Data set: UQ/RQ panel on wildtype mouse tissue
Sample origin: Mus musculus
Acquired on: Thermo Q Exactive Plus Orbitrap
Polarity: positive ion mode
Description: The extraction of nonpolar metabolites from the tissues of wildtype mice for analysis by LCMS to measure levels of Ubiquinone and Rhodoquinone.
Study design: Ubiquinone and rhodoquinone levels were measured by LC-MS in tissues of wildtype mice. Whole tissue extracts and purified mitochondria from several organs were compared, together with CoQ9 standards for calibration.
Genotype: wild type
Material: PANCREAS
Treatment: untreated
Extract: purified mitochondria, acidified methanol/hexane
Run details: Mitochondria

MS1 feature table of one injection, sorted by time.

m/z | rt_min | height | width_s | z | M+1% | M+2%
688.618 | 5.46 | 6.2e4 | 6 | - | - | -
616.465 | 5.46 | 4.6e4 | 285 | - | - | -
632.416 | 5.46 | 4.2e4 | 6 | 1 | 47 | -
786.609 | 5.46 | 3.9e4 | 64 | - | - | -
784.575 | 5.46 | 3.9e4 | 17 | - | - | -
792.559 | 5.46 | 3.8e4 | 28 | - | - | -
881.658 | 5.46 | 3.7e4 | 4 | - | - | -
804.476 | 5.46 | 3.3e4 | 6 | - | - | -
902.669 | 5.46 | 3.3e4 | 4 | - | - | -
900.759 | 5.46 | 3.0e4 | 11 | - | - | -
816.649 | 5.46 | 3.0e4 | 20 | - | - | -
651.421 | 5.46 | 3.0e4 | 7 | - | - | -
688.513 | 5.46 | 2.9e4 | 7 | - | - | -
861.463 | 5.46 | 2.8e4 | 13 | - | - | -
919.709 | 5.46 | 2.6e4 | 25 | - | - | -
869.735 | 5.46 | 2.6e4 | 7 | - | - | -
787.597 | 5.46 | 2.5e4 | 8 | - | - | -
783.561 | 5.46 | 2.4e4 | 10 | - | - | -
896.713 | 5.47 | 5.8e4 | 11 | 1 | 82 | -
801.487 | 5.47 | 5.5e4 | 9 | - | - | -
796.528 | 5.47 | 5.4e4 | 4 | 1 | 51 | 45
803.489 | 5.47 | 4.6e4 | 7 | - | - | -
774.435 | 5.47 | 3.0e4 | 25 | - | - | -
776.575 | 5.47 | 3.0e4 | 49 | - | - | -
774.577 | 5.47 | 3.0e4 | 6 | - | - | -
811.581 | 5.47 | 2.6e4 | 11 | - | - | -
775.573 | 5.47 | 2.6e4 | 28 | - | - | -
763.596 | 5.47 | 2.5e4 | 8 | - | - | -
926.782 | 5.47 | 2.5e4 | 12 | - | - | -
669.623 | 5.47 | 2.4e4 | 22 | - | - | -
855.745 | 5.47 | 2.2e4 | 12 | - | - | -
913.742 | 5.47 | 2.2e4 | 14 | - | - | -
817.467 | 5.48 | 5.2e4 | 10 | - | - | -
869.725 | 5.48 | 2.7e4 | 22 | - | - | -
820.757 | 5.48 | 2.3e4 | 17 | - | - | -
669.424 | 5.49 | 3.5e4 | 75 | - | - | -
791.543 | 5.49 | 3.2e4 | 17 | - | - | -
785.566 | 5.49 | 2.9e4 | 9 | - | - | -
806.749 | 5.49 | 2.7e4 | 10 | - | - | -
818.453 | 5.49 | 2.6e4 | 14 | - | - | -
